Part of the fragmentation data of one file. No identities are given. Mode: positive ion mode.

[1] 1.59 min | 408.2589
107.0858:86 177.1633:83 214.1261:72 220.0554:100 226.8628:78

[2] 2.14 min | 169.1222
55.0543:8 57.0700:7 59.0491:9 65.0385:9 67.0541:40 69.0334:9 69.0698:28 70.0650:12 71.0491:10 76.0432:8 79.0540:36 81.0699:90 91.0541:13 95.0491:13 95.0854:10 97.0646:10 100.0089:7 108.0162:12 109.0145:56 109.0648:100 109.1008:9 123.0797:9 159.0060:9

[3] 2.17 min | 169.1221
55.0545:17 67.0543:44 69.0701:41 69.9894:8 70.0650:16 71.0493:13 79.0542:17 81.0700:100 91.0543:35 97.0652:8 100.0099:12 107.0853:12 108.0165:17 109.0144:72 109.0648:98 139.1204:10

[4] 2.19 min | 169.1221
55.0546:9 67.0541:20 69.0700:35 70.0652:19 71.0492:12 79.0541:16 81.0700:92 91.0542:34 93.0698:10 95.0494:16 100.0099:14 108.0166:14 109.0147:77 109.0648:100 123.0796:9 126.0502:9 151.9785:9 159.0051:11

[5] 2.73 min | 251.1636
95.0851:26 107.0853:18 109.1013:44 131.0854:29 133.0647:19 135.0805:21 135.1174:20 145.0650:100 145.1010:45 153.9814:19 163.0748:35 173.1334:32 187.1468:25 215.1429:33 218.1678:33 233.1512:31 251.1622:94

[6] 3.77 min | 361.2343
130.9781:3 220.0565:3 247.2956:3 340.9067:2 361.2343:100

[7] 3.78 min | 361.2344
56.7173:76 58.3166:71 58.6481:100 60.5231:69 93.9026:82 115.6233:77 176.7508:71 220.0666:84 327.2711:86

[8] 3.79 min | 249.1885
86.0964:100 87.0997:1 149.1362:36 186.1488:17

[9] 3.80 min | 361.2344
106.0636:41 218.2177:67 240.2609:45 361.2325:100

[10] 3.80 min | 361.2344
53.0065:44 133.0845:45 154.8331:50 156.0709:49 218.2223:100 220.2075:41 227.1315:51

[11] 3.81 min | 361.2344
66.0364:1 81.0662:1 132.9711:1 137.9000:2 180.9494:1 218.2192:3 304.2575:2 361.2346:100

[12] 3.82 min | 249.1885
86.0964:100 149.1363:5 161.0968:3 220.0507:3

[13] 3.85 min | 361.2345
55.2773:6 64.8902:5 112.3744:6 118.2476:6 125.5730:5 176.5980:8 216.4316:23 361.2354:100

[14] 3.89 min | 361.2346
53.7069:2 54.9536:3 77.7141:2 101.7001:2 216.4289:12 270.5054:3 361.2354:100

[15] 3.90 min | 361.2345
85.9738:1 101.0010:1 129.8351:1 195.1355:1 220.0665:1 352.4146:1 361.2348:100

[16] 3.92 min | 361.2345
55.4234:8 67.2838:8 75.4007:7 269.6247:8 361.2358:100

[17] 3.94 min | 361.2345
73.0653:2 220.0693:4 361.2350:100

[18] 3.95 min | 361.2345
54.4909:19 60.2055:21 79.1092:18 91.4114:24 97.3450:18 107.6010:18 124.9091:18 136.4415:21 155.4613:21 168.2610:21 361.2346:100

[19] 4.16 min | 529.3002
67.0543:16 81.0697:67 91.0540:12 93.0700:72 95.0855:100 105.0698:57 107.0853:64 109.1012:37 119.0856:49 121.0650:16 121.1013:37 131.0856:44 133.1013:56 135.1167:14 145.1013:49 147.1166:44 149.1314:12 157.1014:18 159.1169:56 161.0958:13 161.1320:17 171.1174:18 185.1319:20 187.1130:12 187.1484:40 203.1798:20 215.1216:71 253.1944:19

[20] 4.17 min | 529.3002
67.0544:16 79.0544:16 81.0699:65 91.0542:43 93.0699:100 95.0853:65 105.0698:63 107.0854:63 109.1011:14 119.0855:51 121.0643:10 121.1009:17 131.0856:20 133.1009:43 135.0806:13 135.1163:11 145.1011:42 147.1159:19 157.1006:11 159.1168:36 161.1319:11 183.1165:12 186.9904:10 187.1495:11 253.1965:12 304.2540:17

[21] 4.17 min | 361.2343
99.6891:9 111.4034:7 114.2063:7 138.5475:8 220.0749:13 242.2313:9 361.2352:100

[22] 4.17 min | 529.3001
55.0544:21 67.0541:46 79.0541:63 81.0697:75 91.0543:87 93.0698:90 95.0489:14 95.0854:56 105.0697:100 107.0853:19 110.1517:12 117.0697:22 119.0854:65 131.0854:26 145.1008:14 147.0122:13 157.0996:13 180.1209:12

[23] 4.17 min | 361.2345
54.9212:50 63.0776:55 97.1334:62 172.8322:56 220.0740:100 244.8178:55 340.7850:53

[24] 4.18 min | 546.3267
54.9840:11 81.0697:15 89.1138:11 93.0699:19 95.0858:18 105.0695:17 107.0855:16 145.1006:17 147.1165:13 215.1450:100 282.3095:13

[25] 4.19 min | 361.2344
58.4966:2 59.1022:2 60.4073:2 69.1391:2 195.4785:2 216.4350:13 232.0359:2 343.9415:2 361.2349:100

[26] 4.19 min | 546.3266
81.0697:31 93.0698:76 95.0856:35 95.9088:17 105.0699:29 107.0853:24 133.1017:18 145.1009:16 159.1164:19 215.1564:100 304.2547:27 321.9642:17 402.4732:19

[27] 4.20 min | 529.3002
52.6863:45 62.9405:38 73.2716:47 77.2149:42 85.0523:38 120.0013:37 208.7368:45 216.4465:96 216.4703:100

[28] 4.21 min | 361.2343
198.0711:5 287.2437:6 304.2657:7 334.2334:5 361.2348:100

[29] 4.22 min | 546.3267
93.0697:16 215.1439:100 304.2530:21 391.0184:16 540.6202:14

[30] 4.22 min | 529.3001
173.1364:72 220.0836:100 261.1343:64 385.0055:64

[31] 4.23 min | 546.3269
215.1500:100 230.2051:13 304.2484:18 332.1770:14

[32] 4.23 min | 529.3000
85.9619:54 220.0834:100 412.4539:53 416.2632:61

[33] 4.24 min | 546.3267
130.0306:16 139.0546:13 215.0443:100 294.1190:13 304.2583:17 499.7189:12

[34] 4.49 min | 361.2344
55.5369:100 66.1527:70 73.8359:76 114.1567:71 119.4712:84 149.9333:77 336.3842:81

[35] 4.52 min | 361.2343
54.5826:5 83.7913:4 89.8866:4 108.6869:5 216.4284:20 323.2954:5 361.2343:100

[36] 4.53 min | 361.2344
86.9779:76 135.8848:84 152.9374:82 180.8474:96 220.0740:96 220.1357:100

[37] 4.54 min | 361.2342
59.0620:51 97.9561:59 111.0055:61 220.0796:100 314.8805:59

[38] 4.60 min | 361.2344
90.9274:9 184.9372:7 220.0720:10 277.9461:8 361.2341:100

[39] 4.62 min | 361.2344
75.3873:18 83.2316:18 101.5501:18 116.2730:17 121.0645:72 134.6947:18 147.1896:19 190.3939:22 197.6192:20 361.2343:100

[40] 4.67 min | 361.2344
74.0965:5 121.0648:100 220.0589:5 220.0807:7 269.0802:18 284.1046:41 287.1266:6 343.7086:4 361.2339:29

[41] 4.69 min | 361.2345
121.0649:100 215.9004:8 269.0800:12 284.1043:34 361.2364:33

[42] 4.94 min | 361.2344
51.4951:43 55.4024:43 56.6803:45 76.5721:55 90.1869:56 95.8032:50 144.1207:51 144.6257:50 220.0543:100 266.4102:49

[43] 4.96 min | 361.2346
50.9650:8 67.9532:8 74.1697:8 87.2531:7 145.4933:8 216.4232:32 361.2336:100

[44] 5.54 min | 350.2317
67.0544:27 69.0697:20 79.0539:27 81.0699:72 91.0540:35 93.0697:25 95.0857:40 105.0698:67 117.0698:21 119.0843:28 120.0891:26 121.0646:23 131.0856:33 132.0890:27 133.1010:65 145.1011:94 146.1044:69 147.1176:21 159.1163:28 160.1206:36 173.0964:81 173.1323:21 174.1343:29 216.8335:51 230.1991:20 257.1882:21 258.1931:100 276.2053:23
